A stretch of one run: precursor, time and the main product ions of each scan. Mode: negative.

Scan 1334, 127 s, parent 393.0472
MID-SIZE PEAKS (10–50 %): m/z 59.014,121.940,124.000,135.026,171.055,193.055,194.050,249.065,255.225,290.058,292.060,391.000,391.278
BIG PEAKS (> 50 %): m/z 74.004,192.047

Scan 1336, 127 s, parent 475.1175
MID-SIZE PEAKS (10–50 %): m/z 61.992,74.004,74.011,149.059,169.096,171.059,224.027,282.250,287.141,289.083,289.100
BIG PEAKS (> 50 %): m/z 192.043

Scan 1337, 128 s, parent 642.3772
MID-SIZE PEAKS (10–50 %): m/z 281.246,355.067,492.327,506.311
BIG PEAKS (> 50 %): m/z 121.026,192.047

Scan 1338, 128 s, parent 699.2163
MID-SIZE PEAKS (10–50 %): m/z 158.026,250.053,253.218,254.219,281.234,365.120,417.235,642.462,643.210
BIG PEAKS (> 50 %): m/z 74.005,192.053,287.139

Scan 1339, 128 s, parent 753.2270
SMALL PEAKS (≤ 10 %): m/z 61.986,158.025,250.053,281.253,333.098,366.192,547.127,703.521
MID-SIZE PEAKS (10–50 %): m/z 192.051,287.127,287.137,355.067,365.117,387.103,546.112,546.138,699.506
BIG PEAKS (> 50 %): m/z 753.230

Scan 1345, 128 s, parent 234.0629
MID-SIZE PEAKS (10–50 %): m/z 65.016,91.053,146.033,148.043,191.032,192.043
BIG PEAKS (> 50 %): m/z 147.038

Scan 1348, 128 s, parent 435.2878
SMALL PEAKS (≤ 10 %): m/z 41.999,74.001,193.043,194.042,255.232,341.088,369.223,376.020,403.259
MID-SIZE PEAKS (10–50 %): m/z 78.958,78.967,110.985,148.067,153.003,192.055,375.023
BIG PEAKS (> 50 %): m/z 435.290

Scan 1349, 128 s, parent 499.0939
MID-SIZE PEAKS (10–50 %): m/z 74.010,110.985,174.053,192.043,192.051,281.052,287.132,311.081
BIG PEAKS (> 50 %): m/z 435.290

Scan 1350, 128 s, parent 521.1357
MID-SIZE PEAKS (10–50 %): m/z 61.990,74.009,165.059,171.061,174.055,289.092,311.083,435.240,435.278
BIG PEAKS (> 50 %): m/z 192.049

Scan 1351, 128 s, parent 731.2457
MID-SIZE PEAKS (10–50 %): m/z 169.093,169.100,174.057,192.047,255.113,255.232,256.243,267.229,281.246,282.248,287.111,287.158,331.136,375.021,375.032
BIG PEAKS (> 50 %): m/z 250.051,287.134,365.117

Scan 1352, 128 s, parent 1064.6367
MID-SIZE PEAKS (10–50 %): m/z 253.225,255.225,267.218,281.253,287.132,289.102,333.077,333.095,365.114,731.383,731.413,731.440,731.512,731.607
BIG PEAKS (> 50 %): m/z 192.051,731.539,731.580

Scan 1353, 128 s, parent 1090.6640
MID-SIZE PEAKS (10–50 %): m/z 287.144,581.317,731.558,1064.652
BIG PEAKS (> 50 %): m/z 192.051,333.083,333.103,731.542,1090.667

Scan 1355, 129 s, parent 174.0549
BIG PEAKS (> 50 %): m/z 57.980,114.932,128.047,137.938

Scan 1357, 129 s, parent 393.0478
MID-SIZE PEAKS (10–50 %): m/z 59.008,61.985,74.003,74.018,76.001,135.028,171.061,193.043,194.048,255.225
BIG PEAKS (> 50 %): m/z 74.011,192.051

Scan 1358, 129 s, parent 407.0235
MID-SIZE PEAKS (10–50 %): m/z 59.017,74.003,122.036,135.034,146.966,282.080,371.248
BIG PEAKS (> 50 %): m/z 192.047

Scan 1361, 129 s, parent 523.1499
SMALL PEAKS (≤ 10 %): m/z 149.024,158.982,169.093,171.053,193.047,255.111,277.020,311.078
MID-SIZE PEAKS (10–50 %): m/z 74.007,287.137,289.104
BIG PEAKS (> 50 %): m/z 192.049

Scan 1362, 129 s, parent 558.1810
MID-SIZE PEAKS (10–50 %): m/z 170.989,281.057,355.059,365.114
BIG PEAKS (> 50 %): m/z 287.132

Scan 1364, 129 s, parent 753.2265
SMALL PEAKS (≤ 10 %): m/z 114.042,149.062,158.023,174.055,192.045,253.222,254.212,281.255,355.070,546.108,546.144,671.448,703.536
MID-SIZE PEAKS (10–50 %): m/z 287.141,365.103,387.097,699.506
BIG PEAKS (> 50 %): m/z 753.223

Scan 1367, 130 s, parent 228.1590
MID-SIZE PEAKS (10–50 %): m/z 59.015,69.012,76.952,79.957,148.041,150.052,167.140,211.136
BIG PEAKS (> 50 %): m/z 61.989,148.031

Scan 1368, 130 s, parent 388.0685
MID-SIZE PEAKS (10–50 %): m/z 74.005,150.055,167.149,174.049,192.047,282.052
BIG PEAKS (> 50 %): m/z 157.074,256.111,256.126

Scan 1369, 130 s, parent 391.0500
SMALL PEAKS (≤ 10 %): m/z 59.011,79.955,171.053,255.232,289.090,290.068,347.085
MID-SIZE PEAKS (10–50 %): m/z 74.007
BIG PEAKS (> 50 %): m/z 192.047

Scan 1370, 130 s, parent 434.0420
SMALL PEAKS (≤ 10 %): m/z 116.906,117.913,158.055,192.066,256.126,281.050,289.090,310.006,376.036,391.011
MID-SIZE PEAKS (10–50 %): m/z 61.989,74.010,146.970,171.057,174.057,375.032
BIG PEAKS (> 50 %): m/z 192.045

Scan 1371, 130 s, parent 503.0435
MID-SIZE PEAKS (10–50 %): m/z 61.987,74.005,114.041,115.038,137.076,146.960,149.055,169.104,171.053,193.059,201.103,211.114,250.060,255.237,277.022,296.045
BIG PEAKS (> 50 %): m/z 192.047,287.134

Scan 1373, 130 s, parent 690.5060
SMALL PEAKS (≤ 10 %): m/z 74.003,76.004,78.959,193.055,254.225,289.090,290.111,506.314,548.120,549.107,550.125
MID-SIZE PEAKS (10–50 %): m/z 192.047,194.046,255.228,281.246,549.133
BIG PEAKS (> 50 %): m/z 227.199,690.497

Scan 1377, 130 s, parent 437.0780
MID-SIZE PEAKS (10–50 %): m/z 59.015,74.004,78.960,110.990,171.059,174.053,196.032,263.042,281.045,409.271
BIG PEAKS (> 50 %): m/z 192.047,353.053

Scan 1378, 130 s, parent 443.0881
SMALL PEAKS (≤ 10 %): m/z 79.957,87.008,148.038,171.061,172.058,174.047,193.055,302.045,307.271,339.035
MID-SIZE PEAKS (10–50 %): m/z 61.990,74.004,397.010,398.030,398.050,437.289
BIG PEAKS (> 50 %): m/z 192.047,397.027

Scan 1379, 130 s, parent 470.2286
MID-SIZE PEAKS (10–50 %): m/z 61.989,121.026,146.966,171.052,174.044,255.113,289.092,321.025,356.069,470.229
BIG PEAKS (> 50 %): m/z 74.005,192.047,351.254,397.010,397.033

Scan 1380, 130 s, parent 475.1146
MID-SIZE PEAKS (10–50 %): m/z 61.990,119.942,119.974,132.009,142.980,158.030,250.046,281.243,282.246,311.071,327.063,351.252,413.258,418.050
BIG PEAKS (> 50 %): m/z 169.098,192.049,255.120,287.139

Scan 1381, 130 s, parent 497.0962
MID-SIZE PEAKS (10–50 %): m/z 121.029,169.093,255.104,277.968,287.139,289.092,415.094
BIG PEAKS (> 50 %): m/z 192.045

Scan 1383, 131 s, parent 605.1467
MID-SIZE PEAKS (10–50 %): m/z 192.055,249.067,287.151,506.305
BIG PEAKS (> 50 %): m/z 281.243

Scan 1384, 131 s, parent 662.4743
MID-SIZE PEAKS (10–50 %): m/z 141.016,249.070,255.230,281.243,281.257,452.253,452.274
BIG PEAKS (> 50 %): m/z 227.201,662.467

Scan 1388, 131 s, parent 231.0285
MID-SIZE PEAKS (10–50 %): m/z 87.005,87.015
BIG PEAKS (> 50 %): m/z 61.990

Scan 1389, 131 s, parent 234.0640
BIG PEAKS (> 50 %): m/z 71.012,79.957,80.963,137.037,150.023,162.044,163.043,164.042,184.001,191.036,234.064

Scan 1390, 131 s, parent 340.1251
MID-SIZE PEAKS (10–50 %): m/z 59.013,61.989,234.158,296.299
BIG PEAKS (> 50 %): m/z 74.023,148.065

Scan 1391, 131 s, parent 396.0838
SMALL PEAKS (≤ 10 %): m/z 59.014,74.003,74.010,74.028,148.052,171.101
MID-SIZE PEAKS (10–50 %): m/z 148.071
BIG PEAKS (> 50 %): m/z 61.989

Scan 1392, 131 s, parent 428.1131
SMALL PEAKS (≤ 10 %): m/z 45.992,74.007,84.004,114.039,158.025,169.109,174.049,192.047,215.077,255.100,255.118,287.134,350.315,394.319
BIG PEAKS (> 50 %): m/z 61.990

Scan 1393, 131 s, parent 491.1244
MID-SIZE PEAKS (10–50 %): m/z 61.985,74.010,169.095,255.115,289.095,350.328,409.271
BIG PEAKS (> 50 %): m/z 192.049,287.137

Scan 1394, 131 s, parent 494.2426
MID-SIZE PEAKS (10–50 %): m/z 137.983,193.051,290.008,409.257,428.210,431.271,491.339
BIG PEAKS (> 50 %): m/z 192.043

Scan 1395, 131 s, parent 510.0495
MID-SIZE PEAKS (10–50 %): m/z 61.990,121.943,152.996,169.098,282.258,288.145,494.255
BIG PEAKS (> 50 %): m/z 192.045,193.053

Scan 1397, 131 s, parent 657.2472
MID-SIZE PEAKS (10–50 %): m/z 61.989,192.043,289.097,436.282,506.359,516.189
BIG PEAKS (> 50 %): m/z 281.253,506.330

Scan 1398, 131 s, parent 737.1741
SMALL PEAKS (≤ 10 %): m/z 61.989,146.963,250.049,281.241,291.100,302.228,303.225,304.229
MID-SIZE PEAKS (10–50 %): m/z 227.199,287.127,287.149,289.104,365.117,506.308,663.473,663.498
BIG PEAKS (> 50 %): m/z 192.049,687.535

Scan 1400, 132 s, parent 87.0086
BIG PEAKS (> 50 %): m/z 41.005

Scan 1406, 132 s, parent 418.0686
SMALL PEAKS (≤ 10 %): m/z 59.013,71.993,101.027,171.057,193.047,255.109,277.025,289.095
MID-SIZE PEAKS (10–50 %): m/z 61.989,74.006
BIG PEAKS (> 50 %): m/z 192.049

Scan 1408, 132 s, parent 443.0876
SMALL PEAKS (≤ 10 %): m/z 59.016,74.011,78.957,87.004,119.945,171.055,174.056,193.045,316.062,353.055,398.016,399.278,405.278
MID-SIZE PEAKS (10–50 %): m/z 74.007,253.124,437.295
BIG PEAKS (> 50 %): m/z 192.053,397.021

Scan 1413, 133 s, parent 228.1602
MID-SIZE PEAKS (10–50 %): m/z 79.964,148.038
BIG PEAKS (> 50 %): m/z 61.991,69.010,148.029,211.136

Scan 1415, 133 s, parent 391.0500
SMALL PEAKS (≤ 10 %): m/z 59.012,61.986,71.991,78.955,146.963,158.062,158.071,171.061,192.072,193.047,193.166,213.074,232.923,250.008,289.097,290.058
MID-SIZE PEAKS (10–50 %): m/z 74.009
BIG PEAKS (> 50 %): m/z 192.047

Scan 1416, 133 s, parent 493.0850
MID-SIZE PEAKS (10–50 %): m/z 74.004,74.011,152.992,160.846,171.055,193.047,227.197,281.048,281.248,290.070,311.076,377.283,435.240,474.948
BIG PEAKS (> 50 %): m/z 192.051

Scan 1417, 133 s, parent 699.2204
SMALL PEAKS (≤ 10 %): m/z 74.011,78.958,114.035,119.945,134.988,158.028,250.048,250.060,253.211,255.230,279.234
MID-SIZE PEAKS (10–50 %): m/z 281.246,289.100,333.093,365.119,417.229
BIG PEAKS (> 50 %): m/z 192.045,287.144

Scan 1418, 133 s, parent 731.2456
SMALL PEAKS (≤ 10 %): m/z 59.014,156.028,158.032,192.057,250.048,253.209,267.239,268.239,282.250,375.021,699.275,699.465
MID-SIZE PEAKS (10–50 %): m/z 255.234,256.237,281.246,699.498
BIG PEAKS (> 50 %): m/z 287.137,365.117

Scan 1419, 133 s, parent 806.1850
MID-SIZE PEAKS (10–50 %): m/z 61.987,287.125,287.149,365.109,375.029,418.053,450.098,721.200,730.558,731.443,731.481,746.520,756.543
BIG PEAKS (> 50 %): m/z 418.073,731.531,731.561,732.561,756.566

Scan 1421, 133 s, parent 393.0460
SMALL PEAKS (≤ 10 %): m/z 59.013,59.020,61.987,71.991,75.010,76.006,158.064,171.059,193.055,194.042,224.785,224.957,229.039,251.996,255.127,289.107
MID-SIZE PEAKS (10–50 %): m/z 74.007
BIG PEAKS (> 50 %): m/z 192.047

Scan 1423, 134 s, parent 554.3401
SMALL PEAKS (≤ 10 %): m/z 193.047,224.067,255.115,288.133,327.223,357.271,357.295,366.124,375.034
MID-SIZE PEAKS (10–50 %): m/z 74.010,277.025,287.141,289.102,327.238,329.252,480.304
BIG PEAKS (> 50 %): m/z 192.051,255.230

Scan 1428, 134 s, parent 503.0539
SMALL PEAKS (≤ 10 %): m/z 74.005,92.931,99.004,114.041,156.026
MID-SIZE PEAKS (10–50 %): m/z 61.988,115.047,146.968,169.094,171.059,193.051,277.022,287.144,288.152,311.078,418.070,459.275
BIG PEAKS (> 50 %): m/z 192.051

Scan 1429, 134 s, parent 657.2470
MID-SIZE PEAKS (10–50 %): m/z 74.007,146.956,146.966,267.176,287.132,289.092,301.151,323.143,375.222,516.185,516.230,613.212,639.139
BIG PEAKS (> 50 %): m/z 192.043

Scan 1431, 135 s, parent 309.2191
BIG PEAKS (> 50 %): m/z 96.963,113.027,119.049

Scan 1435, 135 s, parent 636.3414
MID-SIZE PEAKS (10–50 %): m/z 192.043,377.239,377.250,409.223,410.269,540.337,562.380,570.355
BIG PEAKS (> 50 %): m/z 409.277

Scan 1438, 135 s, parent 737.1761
MID-SIZE PEAKS (10–50 %): m/z 227.205,250.048,287.136,333.087,662.459,663.451,663.501,688.555
BIG PEAKS (> 50 %): m/z 192.053,289.092,365.125,548.129,663.472,687.542,687.568,689.131,689.168,689.496

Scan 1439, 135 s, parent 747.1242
MID-SIZE PEAKS (10–50 %): m/z 180.033,282.250,284.239,328.215,391.044,418.274,436.284,437.288,548.122,663.483,687.512,687.557,689.164
BIG PEAKS (> 50 %): m/z 283.247,327.225,328.238,673.525,687.542

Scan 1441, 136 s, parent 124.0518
MID-SIZE PEAKS (10–50 %): m/z 79.952
BIG PEAKS (> 50 %): m/z 61.990

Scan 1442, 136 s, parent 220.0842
MID-SIZE PEAKS (10–50 %): m/z 41.012,41.997,63.960,66.000,119.037,149.059,150.062
BIG PEAKS (> 50 %): m/z 205.128

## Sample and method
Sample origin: Homo sapiens
MS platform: ABI Sciex 6600 TripleTOF
Sample: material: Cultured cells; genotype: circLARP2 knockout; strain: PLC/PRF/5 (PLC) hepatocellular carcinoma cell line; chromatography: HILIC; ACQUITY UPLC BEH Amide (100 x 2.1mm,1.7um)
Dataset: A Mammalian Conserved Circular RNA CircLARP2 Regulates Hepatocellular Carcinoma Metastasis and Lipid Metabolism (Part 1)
